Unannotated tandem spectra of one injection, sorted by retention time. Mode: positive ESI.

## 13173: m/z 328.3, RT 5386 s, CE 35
> 310.2 | 100
> 282.2 | 11
> 250.2 | 9
> 292.3 | 5
> 228.0 | 4
> 129.0 | 4
> 214.1 | 3
> 143.0 | 3

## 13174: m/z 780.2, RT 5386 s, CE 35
> 744.7 | 100
> 283.2 | 94
> 431.1 | 65
> 734.2 | 50
> 728.5 | 40
> 357.1 | 38
> 284.3 | 37
> 433.0 | 36
> 505.9 | 36
> 761.7 | 35
> 520.7 | 33
> 561.5 | 33
> 446.8 | 29
> 282.0 | 28
> 505.0 | 28
> 281.1 | 27
> 428.9 | 24
> 373.0 | 23
> 521.9 | 23
> 647.6 | 23
> 691.7 | 22
> 371.8 | 21
> 655.1 | 20
> 374.2 | 20
> 342.0 | 18
> 653.4 | 16
> 706.8 | 16
> 575.3 | 14

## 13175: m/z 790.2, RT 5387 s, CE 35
> 281.1 | 100
> 431.1 | 94
> 429.1 | 52
> 505.0 | 51
> 446.8 | 48
> 282.1 | 47
> 370.9 | 41
> 355.1 | 39
> 360.9 | 37
> 266.8 | 36
> 283.1 | 31
> 372.0 | 30
> 503.9 | 29
> 521.1 | 27
> 742.6 | 26
> 343.1 | 26
> 373.1 | 25
> 357.2 | 24
> 773.5 | 24
> 502.9 | 21
> 445.6 | 20
> 356.3 | 18
> 444.8 | 16
> 429.9 | 16
> 325.2 | 16
> 248.9 | 16
> 520.4 | 15
> 775.1 | 15

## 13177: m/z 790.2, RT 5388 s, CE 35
> 281.1 | 100
> 429.1 | 56
> 371.0 | 40
> 341.1 | 38
> 355.1 | 36
> 502.9 | 35
> 444.8 | 25
> 266.9 | 14
> 771.4 | 10
> 298.9 | 9
> 325.2 | 7
> 265.1 | 7
> 415.1 | 7
> 250.9 | 7
> 221.1 | 6
> 790.6 | 5
> 740.1 | 4
> 327.2 | 4
> 773.5 | 4
> 249.0 | 4
> 727.6 | 4
> 535.6 | 4
> 743.6 | 4
> 754.0 | 3
> 282.4 | 3
> 618.4 | 3
> 460.3 | 3
> 591.4 | 3

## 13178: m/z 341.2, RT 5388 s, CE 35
> 325.2 | 100
> 307.1 | 5

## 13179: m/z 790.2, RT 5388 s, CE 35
> 281.1 | 100
> 429.2 | 42
> 504.9 | 40
> 447.0 | 38
> 283.1 | 36
> 773.4 | 30
> 372.2 | 30
> 431.1 | 26
> 355.1 | 23
> 373.0 | 22
> 341.0 | 19
> 343.1 | 18
> 282.0 | 18
> 430.2 | 18
> 356.1 | 17
> 503.8 | 17
> 503.2 | 17
> 297.0 | 16
> 371.0 | 15
> 342.1 | 15
> 459.3 | 13
> 717.3 | 13
> 325.2 | 12
> 555.2 | 12
> 770.2 | 12
> 265.1 | 12
> 415.0 | 12
> 269.0 | 11

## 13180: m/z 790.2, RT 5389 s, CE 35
> 281.1 | 100
> 282.0 | 73
> 429.0 | 66
> 430.1 | 58
> 355.0 | 53
> 504.0 | 52
> 503.0 | 39
> 371.0 | 37
> 341.1 | 36
> 741.5 | 28
> 772.7 | 27
> 371.9 | 25
> 446.0 | 16
> 342.0 | 16
> 445.1 | 16
> 356.0 | 15
> 251.9 | 13
> 267.0 | 13
> 630.8 | 12
> 265.0 | 12
> 745.9 | 12
> 727.4 | 11
> 767.6 | 11
> 660.9 | 10
> 754.6 | 10
> 223.2 | 10
> 773.5 | 10
> 251.1 | 9

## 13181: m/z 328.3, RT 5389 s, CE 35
> 310.2 | 100
> 282.2 | 9
> 214.1 | 5
> 292.2 | 5
> 228.1 | 4
> 297.2 | 4
> 250.2 | 4
> 328.2 | 3
> 249.1 | 3

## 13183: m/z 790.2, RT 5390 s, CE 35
> 281.0 | 100
> 371.0 | 59
> 503.0 | 45
> 444.9 | 43
> 341.1 | 40
> 429.1 | 39
> 355.1 | 38
> 266.9 | 26
> 265.0 | 18
> 297.1 | 18
> 324.9 | 17
> 251.0 | 12
> 248.9 | 10
> 740.5 | 8
> 518.8 | 7
> 223.0 | 6
> 729.7 | 5
> 415.2 | 4
> 611.7 | 4
> 772.0 | 4
> 755.3 | 4
> 517.3 | 3
> 669.2 | 3

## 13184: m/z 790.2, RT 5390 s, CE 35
> 280.9 | 100
> 429.9 | 54
> 370.9 | 53
> 429.0 | 48
> 355.1 | 45
> 504.0 | 42
> 372.0 | 41
> 282.1 | 39
> 446.0 | 38
> 341.0 | 37
> 773.4 | 36
> 445.0 | 32
> 502.8 | 29
> 342.0 | 26
> 267.0 | 25
> 296.9 | 23
> 325.3 | 20
> 248.9 | 16
> 727.1 | 13
> 741.7 | 13
> 416.2 | 11
> 546.2 | 10
> 297.9 | 9
> 251.0 | 9
> 772.4 | 9
> 266.1 | 8
> 790.6 | 8
> 518.5 | 8

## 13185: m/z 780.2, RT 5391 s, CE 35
> 744.5 | 100
> 283.1 | 99
> 282.1 | 89
> 373.0 | 76
> 519.5 | 57
> 761.3 | 56
> 507.0 | 53
> 269.2 | 51
> 505.6 | 50
> 738.2 | 50
> 373.9 | 48
> 345.2 | 46
> 284.9 | 44
> 504.9 | 44
> 343.2 | 43
> 520.6 | 41
> 252.9 | 37
> 281.2 | 36
> 270.9 | 35
> 632.3 | 33
> 425.1 | 33
> 444.8 | 32
> 372.0 | 31
> 446.3 | 31
> 522.8 | 30
> 337.2 | 29
> 430.0 | 28
> 522.0 | 28

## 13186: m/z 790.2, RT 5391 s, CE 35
> 281.1 | 100
> 370.8 | 65
> 283.1 | 50
> 281.9 | 47
> 431.1 | 38
> 356.1 | 28
> 446.3 | 28
> 342.0 | 26
> 429.2 | 25
> 505.0 | 25
> 357.0 | 24
> 372.6 | 24
> 444.9 | 24
> 608.7 | 20
> 268.4 | 19
> 343.0 | 18
> 430.1 | 18
> 372.0 | 18
> 355.1 | 17
> 699.9 | 16
> 537.7 | 15
> 447.2 | 15
> 774.0 | 13
> 502.8 | 13
> 703.8 | 13
> 344.9 | 12
> 742.7 | 12
> 517.7 | 11

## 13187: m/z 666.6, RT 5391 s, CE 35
> 649.5 | 100
> 622.2 | 19
> 624.5 | 17
> 546.5 | 16
> 417.4 | 13
> 415.4 | 12
> 636.4 | 12
> 313.0 | 12
> 323.4 | 10
> 439.2 | 10
> 451.5 | 10
> 395.3 | 9
> 245.1 | 9
> 344.1 | 9
> 311.3 | 9
> 620.9 | 8
> 397.6 | 8
> 609.5 | 8
> 619.3 | 8
> 431.3 | 8
> 374.5 | 8
> 295.3 | 8
> 461.4 | 7
> 634.3 | 7
> 497.5 | 7
> 538.0 | 6
> 579.3 | 6
> 377.6 | 6

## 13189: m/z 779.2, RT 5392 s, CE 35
> 743.4 | 100
> 505.5 | 78
> 281.0 | 41
> 282.0 | 32
> 371.0 | 24
> 283.0 | 21
> 506.3 | 21
> 742.5 | 19
> 431.9 | 17
> 268.8 | 16
> 748.9 | 16
> 447.5 | 16
> 296.8 | 14
> 573.3 | 13
> 284.2 | 12
> 355.0 | 11
> 373.0 | 11
> 267.0 | 11
> 429.9 | 11
> 503.9 | 11
> 431.0 | 11
> 265.1 | 10
> 344.2 | 10
> 327.0 | 10
> 342.0 | 10
> 374.0 | 9
> 357.1 | 9
> 252.1 | 9

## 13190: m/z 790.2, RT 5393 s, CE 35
> 280.9 | 100
> 371.0 | 60
> 502.9 | 59
> 429.0 | 47
> 444.9 | 42
> 355.1 | 41
> 341.1 | 34
> 267.0 | 26
> 298.7 | 17
> 771.4 | 10
> 251.1 | 10
> 518.9 | 9
> 415.1 | 9
> 325.0 | 9
> 249.1 | 8
> 772.4 | 6
> 767.3 | 6
> 264.8 | 5
> 773.1 | 5
> 358.1 | 5
> 715.3 | 5
> 736.3 | 5
> 221.1 | 4
> 327.3 | 4
> 297.0 | 4
> 332.7 | 4
> 309.4 | 4
> 493.6 | 4

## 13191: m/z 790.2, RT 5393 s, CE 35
> 281.0 | 100
> 370.9 | 38
> 282.1 | 37
> 503.8 | 35
> 355.1 | 34
> 372.0 | 34
> 446.0 | 28
> 342.0 | 28
> 503.0 | 25
> 430.1 | 25
> 356.0 | 22
> 267.0 | 21
> 341.1 | 15
> 428.9 | 15
> 773.0 | 11
> 444.9 | 10
> 790.5 | 10
> 297.1 | 8
> 326.1 | 7
> 415.7 | 7
> 324.9 | 7
> 391.2 | 7
> 519.9 | 6
> 268.0 | 6
> 250.1 | 6
> 271.1 | 6
> 735.1 | 6
> 490.9 | 6

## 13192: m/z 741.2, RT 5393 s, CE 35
> 723.6 | 100
> 696.2 | 38
> 724.4 | 33
> 725.4 | 30
> 692.6 | 27
> 710.3 | 24
> 489.0 | 22
> 495.5 | 20
> 310.9 | 20
> 267.0 | 20
> 469.3 | 18
> 313.9 | 18
> 569.5 | 17
> 666.3 | 14
> 264.9 | 13
> 706.3 | 13
> 280.2 | 13
> 583.5 | 13
> 287.3 | 12
> 675.5 | 12
> 563.7 | 12
> 403.3 | 10
> 491.1 | 10
> 477.9 | 9
> 496.2 | 9
> 415.1 | 9
> 453.4 | 9
> 681.7 | 9

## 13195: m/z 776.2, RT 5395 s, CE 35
> 740.6 | 100
> 281.0 | 57
> 502.9 | 52
> 429.0 | 36
> 445.1 | 27
> 371.0 | 27
> 355.1 | 20
> 341.0 | 15
> 267.0 | 12
> 296.9 | 7
> 739.4 | 6
> 518.9 | 6
> 265.1 | 6
> 298.5 | 6
> 758.0 | 5
> 325.0 | 5
> 250.9 | 4
> 388.4 | 4
> 723.8 | 4

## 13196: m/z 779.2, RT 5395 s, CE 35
> 743.5 | 100
> 281.1 | 59
> 283.1 | 43
> 505.9 | 42
> 504.7 | 38
> 282.2 | 38
> 372.6 | 34
> 521.4 | 23
> 431.0 | 22
> 285.9 | 18
> 341.1 | 18
> 343.1 | 18
> 430.0 | 17
> 248.9 | 16
> 370.6 | 15
> 300.1 | 15
> 431.9 | 14
> 760.2 | 13
> 357.2 | 13
> 250.9 | 12
> 284.0 | 12
> 429.1 | 10
> 720.6 | 10
> 357.9 | 9
> 269.1 | 9
> 397.4 | 9
> 297.0 | 8
> 761.5 | 8

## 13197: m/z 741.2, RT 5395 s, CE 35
> 724.1 | 100
> 683.0 | 33
> 696.4 | 30
> 705.3 | 30
> 650.4 | 27
> 491.4 | 25
> 632.2 | 24
> 662.4 | 19
> 497.2 | 17
> 445.5 | 16
> 216.3 | 15
> 401.0 | 14
> 710.6 | 14
> 507.3 | 14
> 323.4 | 14
> 622.4 | 13
> 741.5 | 13
> 418.9 | 12
> 641.8 | 11
> 452.7 | 11
> 446.5 | 11
> 322.3 | 11
> 483.4 | 9
> 681.4 | 9
> 685.3 | 9
> 245.0 | 9
> 371.1 | 9
> 667.1 | 9

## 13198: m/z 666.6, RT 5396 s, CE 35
> 649.6 | 100
> 381.5 | 19
> 639.7 | 15
> 417.4 | 12
> 600.1 | 11
> 630.8 | 11
> 469.5 | 10
> 612.6 | 9
> 251.4 | 8
> 579.6 | 7
> 627.1 | 7
> 323.3 | 7
> 379.3 | 7
> 609.4 | 6
> 397.3 | 6
> 453.1 | 6
> 585.1 | 6
> 526.1 | 6
> 441.9 | 6
> 536.8 | 6
> 337.1 | 6
> 255.0 | 5
> 617.7 | 5
> 330.1 | 5
> 563.5 | 5
> 483.6 | 5
> 493.3 | 5
> 398.6 | 5

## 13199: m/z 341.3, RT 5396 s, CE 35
> 325.2 | 100
> 307.3 | 6

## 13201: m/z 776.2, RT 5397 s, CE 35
> 740.7 | 100
> 281.1 | 75
> 503.0 | 67
> 429.0 | 44
> 739.9 | 37
> 370.9 | 28
> 341.1 | 25
> 355.1 | 22
> 444.9 | 21
> 267.0 | 13
> 249.1 | 11
> 519.1 | 9
> 297.0 | 8
> 265.1 | 8
> 325.1 | 6
> 724.6 | 5
> 757.2 | 5
> 758.1 | 5
> 251.1 | 5
> 694.0 | 4
> 298.9 | 4
> 327.2 | 4
> 775.9 | 4
> 759.0 | 3

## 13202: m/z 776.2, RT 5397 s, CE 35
> 281.0 | 100
> 742.7 | 81
> 505.0 | 75
> 741.9 | 62
> 341.1 | 43
> 282.0 | 41
> 355.0 | 40
> 504.0 | 38
> 502.9 | 37
> 370.9 | 37
> 431.1 | 36
> 429.0 | 36
> 357.2 | 35
> 283.1 | 34
> 430.0 | 23
> 444.9 | 23
> 268.0 | 20
> 372.9 | 19
> 447.2 | 18
> 356.0 | 18
> 372.0 | 17
> 343.2 | 17
> 298.0 | 16
> 446.2 | 15
> 519.8 | 15
> 520.8 | 15
> 326.9 | 14
> 342.0 | 14

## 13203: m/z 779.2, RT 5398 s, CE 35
> 743.4 | 100
> 506.0 | 71
> 504.8 | 65
> 431.2 | 63
> 429.9 | 58
> 372.9 | 48
> 281.0 | 48
> 447.0 | 43
> 282.1 | 42
> 343.0 | 42
> 446.0 | 31
> 444.8 | 30
> 283.0 | 30
> 760.6 | 27
> 357.3 | 25
> 268.9 | 23
> 428.8 | 23
> 679.3 | 22
> 742.2 | 22
> 432.1 | 22
> 503.3 | 20
> 504.0 | 19
> 447.9 | 18
> 297.8 | 17
> 354.9 | 17
> 528.3 | 17
> 371.0 | 16
> 341.9 | 15

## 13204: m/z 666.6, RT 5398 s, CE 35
> 648.1 | 100
> 642.3 | 79
> 625.8 | 61
> 367.9 | 53
> 648.8 | 53
> 581.2 | 41
> 278.1 | 36
> 623.5 | 34
> 618.6 | 30
> 594.5 | 27
> 235.8 | 27
> 307.0 | 27
> 635.4 | 26
> 604.7 | 25
> 627.3 | 25
> 606.3 | 25
> 613.3 | 24
> 548.1 | 23
> 403.2 | 23
> 592.4 | 22
> 411.5 | 22
> 591.4 | 22
> 631.5 | 20
> 621.3 | 20
> 457.5 | 20
> 313.3 | 19
> 617.5 | 18
> 659.0 | 17

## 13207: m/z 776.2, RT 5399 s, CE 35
> 740.6 | 100
> 281.0 | 58
> 502.9 | 40
> 371.0 | 30
> 429.0 | 24
> 341.0 | 20
> 355.1 | 17
> 445.0 | 14
> 739.7 | 8
> 265.0 | 8
> 297.0 | 8
> 248.9 | 8
> 518.8 | 7
> 266.9 | 7
> 298.6 | 5
> 325.1 | 5
> 415.1 | 4
> 758.3 | 4

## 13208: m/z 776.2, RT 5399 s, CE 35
> 280.9 | 100
> 742.7 | 96
> 505.0 | 74
> 741.8 | 67
> 282.1 | 64
> 429.0 | 60
> 503.9 | 52
> 283.1 | 48
> 502.9 | 45
> 431.1 | 37
> 341.1 | 37
> 356.2 | 27
> 371.1 | 27
> 519.9 | 27
> 430.3 | 25
> 445.0 | 23
> 446.1 | 22
> 357.0 | 21
> 447.1 | 20
> 521.0 | 20
> 343.0 | 19
> 759.3 | 18
> 373.0 | 18
> 269.1 | 17
> 266.9 | 17
> 355.1 | 16
> 342.2 | 16
> 298.8 | 15

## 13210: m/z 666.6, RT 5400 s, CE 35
> 648.4 | 100
> 649.4 | 40
> 630.3 | 38
> 524.6 | 33
> 590.2 | 31
> 608.2 | 30
> 625.1 | 29
> 579.5 | 29
> 454.7 | 23
> 602.5 | 22
> 607.5 | 18
> 624.0 | 16
> 415.4 | 12
> 501.5 | 12
> 639.2 | 12
> 410.4 | 10
> 621.2 | 10
> 568.2 | 9
> 425.7 | 9
> 462.0 | 9
> 381.6 | 8
> 427.1 | 7
> 280.3 | 7
> 592.3 | 7
> 203.0 | 6
> 611.7 | 6
> 406.7 | 6
> 442.5 | 5

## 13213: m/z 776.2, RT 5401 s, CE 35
> 281.0 | 100
> 742.5 | 96
> 505.0 | 82
> 283.1 | 57
> 503.9 | 53
> 502.9 | 46
> 282.2 | 46
> 373.0 | 44
> 431.1 | 40
> 371.0 | 37
> 429.1 | 37
> 447.0 | 35
> 372.2 | 34
> 741.4 | 34
> 357.1 | 33
> 267.1 | 31
> 759.2 | 25
> 430.1 | 24
> 356.1 | 23
> 444.9 | 23
> 355.1 | 22
> 251.1 | 21
> 341.2 | 20
> 268.9 | 20
> 760.5 | 20
> 343.1 | 19
> 249.0 | 18
> 252.8 | 18

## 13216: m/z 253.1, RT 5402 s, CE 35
> 150.9 | 100
> 253.1 | 43
> 235.1 | 32
> 128.9 | 15
> 238.0 | 15
> 225.0 | 10
> 197.1 | 10
> 194.9 | 8
> 217.2 | 7
> 211.1 | 6
> 169.0 | 5
> 194.0 | 5
> 166.9 | 5
> 207.0 | 4
> 152.0 | 3
> 136.9 | 3

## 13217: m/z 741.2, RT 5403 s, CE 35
> 723.6 | 100
> 724.5 | 69
> 445.1 | 41
> 479.2 | 41
> 700.6 | 40
> 722.6 | 34
> 282.3 | 29
> 657.9 | 28
> 296.9 | 27
> 697.7 | 26
> 625.1 | 26
> 492.5 | 25
> 565.2 | 25
> 319.6 | 24
> 674.2 | 24
> 705.4 | 23
> 646.7 | 22
> 290.0 | 19
> 725.4 | 19
> 696.0 | 18
> 714.6 | 18
> 392.9 | 17
> 325.9 | 17
> 611.5 | 17
> 385.4 | 17
> 310.3 | 15
> 250.9 | 15
> 280.9 | 14

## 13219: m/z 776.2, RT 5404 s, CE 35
> 741.7 | 100
> 740.5 | 92
> 281.1 | 85
> 502.8 | 68
> 503.9 | 56
> 370.9 | 45
> 429.0 | 36
> 341.1 | 32
> 282.1 | 29
> 445.1 | 28
> 355.2 | 26
> 741.1 | 22
> 372.0 | 21
> 356.0 | 18
> 430.1 | 18
> 342.2 | 14
> 776.6 | 10
> 251.0 | 10
> 299.0 | 9
> 446.0 | 8
> 265.1 | 8
> 518.9 | 8
> 415.9 | 8
> 325.1 | 8
> 519.8 | 7
> 266.9 | 7
> 249.0 | 6
> 758.2 | 6

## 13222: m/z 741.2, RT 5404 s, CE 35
> 723.5 | 100
> 694.4 | 58
> 482.4 | 56
> 718.8 | 56
> 300.9 | 49
> 421.1 | 44
> 697.3 | 43
> 707.7 | 41
> 709.0 | 37
> 677.2 | 37
> 417.3 | 36
> 705.2 | 36
> 687.4 | 33
> 690.6 | 32
> 722.4 | 32
> 673.8 | 31
> 582.4 | 31
> 405.1 | 31
> 563.7 | 31
> 281.1 | 30
> 695.3 | 29
> 442.1 | 28
> 655.3 | 28
> 639.7 | 27
> 263.9 | 27
> 322.5 | 27
> 409.8 | 26
> 617.5 | 25

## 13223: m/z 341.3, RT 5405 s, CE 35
> 325.2 | 100
> 307.2 | 6
> 301.1 | 3

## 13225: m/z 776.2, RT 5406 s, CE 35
> 741.6 | 100
> 740.6 | 85
> 281.0 | 81
> 502.8 | 45
> 282.0 | 33
> 371.0 | 31
> 429.1 | 27
> 445.0 | 27
> 504.0 | 26
> 266.9 | 22
> 341.0 | 21
> 430.1 | 20
> 355.2 | 17
> 356.1 | 15
> 297.0 | 12
> 372.0 | 11
> 445.9 | 10
> 341.9 | 9
> 268.0 | 7
> 519.5 | 7
> 758.4 | 6
> 299.0 | 5
> 490.1 | 5
> 297.8 | 5
> 388.9 | 5
> 730.5 | 4
> 325.1 | 4
> 249.0 | 4

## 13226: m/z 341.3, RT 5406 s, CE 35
> 323.2 | 100
> 305.3 | 4
> 247.2 | 3

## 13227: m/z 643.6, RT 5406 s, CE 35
> 335.2 | 100
> 336.4 | 62
> 625.6 | 53
> 634.2 | 27
> 626.4 | 25
> 643.8 | 19
> 594.3 | 17
> 554.4 | 16
> 598.9 | 15
> 589.1 | 11
> 495.3 | 11
> 607.1 | 11
> 337.4 | 10
> 423.2 | 10
> 356.3 | 10
> 623.0 | 10
> 558.2 | 9
> 583.5 | 9
> 240.9 | 9
> 496.6 | 8
> 555.4 | 8
> 597.9 | 8
> 489.0 | 8
> 576.1 | 7
> 597.0 | 7
> 379.3 | 7
> 527.4 | 7
> 601.3 | 6

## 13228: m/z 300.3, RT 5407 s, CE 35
> 282.2 | 100

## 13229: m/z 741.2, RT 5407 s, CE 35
> 722.5 | 100
> 723.2 | 97
> 576.5 | 61
> 694.9 | 56
> 707.5 | 45
> 712.2 | 41
> 704.9 | 35
> 705.6 | 32
> 566.9 | 31
> 429.2 | 30
> 683.3 | 29
> 596.3 | 28
> 740.8 | 28
> 406.4 | 27
> 441.1 | 26
> 419.2 | 26
> 435.5 | 25
> 409.2 | 25
> 641.7 | 23
> 313.0 | 22
> 553.5 | 22
> 538.7 | 21
> 609.4 | 20
> 568.0 | 20
> 349.1 | 20
> 314.1 | 20
> 307.2 | 20
> 327.0 | 19

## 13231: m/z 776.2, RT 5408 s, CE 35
> 740.7 | 100
> 741.6 | 72
> 281.0 | 69
> 503.9 | 44
> 502.9 | 35
> 370.9 | 35
> 282.0 | 31
> 429.1 | 25
> 429.9 | 22
> 355.1 | 21
> 444.9 | 16
> 341.0 | 15
> 446.0 | 14
> 371.9 | 13
> 297.1 | 12
> 249.0 | 12
> 739.7 | 10
> 759.4 | 10
> 518.7 | 9
> 266.9 | 8
> 356.0 | 7
> 342.2 | 7
> 266.2 | 6
> 265.1 | 5
> 760.1 | 5
> 268.0 | 4
> 250.9 | 4
> 325.1 | 4

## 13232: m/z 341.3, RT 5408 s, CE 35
> 323.2 | 100
> 305.3 | 5
> 247.1 | 3

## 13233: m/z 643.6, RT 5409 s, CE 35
> 335.4 | 100
> 336.5 | 57
> 625.4 | 49
> 589.9 | 16
> 643.4 | 15
> 626.5 | 14
> 602.0 | 13
> 607.3 | 13
> 321.3 | 13
> 337.4 | 13
> 534.2 | 11
> 415.2 | 11
> 281.2 | 10
> 517.5 | 8
> 381.4 | 8
> 600.4 | 8
> 556.1 | 7
> 209.0 | 7
> 489.4 | 7
> 608.2 | 7
> 371.4 | 6
> 305.4 | 6
> 449.2 | 6
> 597.1 | 6
> 547.7 | 5
> 409.1 | 5
> 424.6 | 5
> 459.0 | 5

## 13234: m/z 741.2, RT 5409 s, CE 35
> 723.4 | 100
> 722.4 | 56
> 328.1 | 44
> 713.7 | 39
> 500.6 | 36
> 543.3 | 34
> 309.6 | 31
> 321.9 | 28
> 491.1 | 24
> 353.2 | 20
> 704.6 | 20
> 381.3 | 19
> 680.5 | 19
> 539.3 | 19
> 638.4 | 18
> 559.5 | 18
> 385.4 | 18
> 503.2 | 17
> 489.1 | 17
> 516.3 | 15
> 585.3 | 15
> 655.6 | 14
> 433.2 | 13
> 221.1 | 13
> 497.3 | 13
> 308.2 | 13
> 705.6 | 12
> 690.7 | 12

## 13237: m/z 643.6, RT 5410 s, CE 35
> 335.4 | 100
> 336.4 | 50
> 643.7 | 24
> 625.4 | 16
> 309.4 | 13
> 607.5 | 11
> 615.9 | 10
> 626.3 | 10
> 307.6 | 9
> 597.2 | 8
> 612.4 | 8
> 543.6 | 7
> 611.1 | 7
> 601.5 | 7
> 237.2 | 6
> 380.5 | 6
> 390.8 | 5
> 580.4 | 5
> 316.1 | 5
> 191.1 | 5
> 429.1 | 5
> 197.3 | 5
> 624.7 | 5
> 438.3 | 5
> 293.1 | 5
> 419.1 | 5
> 586.2 | 5
> 337.3 | 5

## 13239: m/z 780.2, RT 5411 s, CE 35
> 283.0 | 100
> 744.6 | 100
> 431.0 | 51
> 372.8 | 47
> 761.5 | 34
> 743.3 | 33
> 282.1 | 32
> 506.8 | 31
> 284.0 | 30
> 505.0 | 28
> 374.9 | 28
> 445.6 | 27
> 601.8 | 27
> 720.6 | 26
> 498.7 | 26
> 432.2 | 24
> 341.2 | 23
> 298.9 | 22
> 251.3 | 22
> 430.3 | 20
> 343.1 | 17
> 762.6 | 16
> 659.2 | 15
> 432.9 | 15
> 301.1 | 14
> 336.6 | 13
> 357.1 | 13
> 663.3 | 13

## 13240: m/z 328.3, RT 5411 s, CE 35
> 310.2 | 100
> 282.3 | 6
> 214.1 | 5
> 250.2 | 4
> 292.3 | 4
> 297.1 | 4
> 228.1 | 4
> 128.9 | 4
> 249.3 | 4

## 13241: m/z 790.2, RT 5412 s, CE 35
> 281.0 | 100
> 504.0 | 89
> 370.9 | 81
> 431.1 | 80
> 266.8 | 76
> 283.0 | 72
> 373.0 | 63
> 355.1 | 61
> 428.9 | 60
> 430.0 | 56
> 505.0 | 56
> 341.0 | 50
> 356.1 | 49
> 357.1 | 48
> 447.0 | 46
> 297.0 | 39
> 520.5 | 38
> 341.9 | 34
> 372.0 | 32
> 445.0 | 31
> 446.0 | 30
> 327.0 | 30
> 269.0 | 29
> 265.0 | 27
> 343.0 | 26
> 282.1 | 25
> 298.7 | 24
> 268.0 | 23

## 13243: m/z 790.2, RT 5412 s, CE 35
> 281.0 | 100
> 355.1 | 53
> 371.0 | 39
> 502.8 | 35
> 445.0 | 31
> 341.0 | 29
> 429.0 | 28
> 267.0 | 15
> 740.4 | 15
> 251.0 | 12
> 518.9 | 11
> 296.9 | 11
> 265.1 | 10
> 325.0 | 9
> 249.0 | 9
> 415.0 | 8
> 771.5 | 7
> 485.2 | 3
> 744.5 | 3
> 443.7 | 3

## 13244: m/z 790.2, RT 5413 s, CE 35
> 281.0 | 100
> 282.1 | 86
> 355.2 | 78
> 429.0 | 51
> 504.0 | 51
> 371.0 | 48
> 268.1 | 42
> 444.9 | 42
> 446.1 | 41
> 341.1 | 41
> 356.1 | 37
> 430.0 | 34
> 372.0 | 30
> 773.7 | 23
> 519.7 | 21
> 342.0 | 21
> 502.8 | 20
> 267.0 | 20
> 250.2 | 17
> 772.9 | 16
> 358.5 | 16
> 702.6 | 13
> 388.6 | 10
> 765.0 | 10
> 265.0 | 9
> 285.1 | 8
> 251.0 | 8
> 790.6 | 8

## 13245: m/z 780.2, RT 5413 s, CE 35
> 283.1 | 100
> 743.9 | 97
> 372.6 | 58
> 506.4 | 58
> 281.1 | 57
> 744.8 | 56
> 735.2 | 49
> 504.9 | 48
> 431.2 | 45
> 650.4 | 44
> 446.1 | 30
> 719.4 | 30
> 281.9 | 28
> 547.6 | 26
> 672.4 | 26
> 373.2 | 25
> 344.2 | 24
> 727.1 | 23
> 522.9 | 22
> 432.2 | 22
> 342.8 | 21
> 345.1 | 19
> 358.1 | 17
> 371.1 | 17
> 399.1 | 16
> 695.1 | 16
> 697.0 | 15
> 694.0 | 15

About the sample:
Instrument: LTQ-FT (Thermo Fisher Scientific)
Run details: blank or medium control
Data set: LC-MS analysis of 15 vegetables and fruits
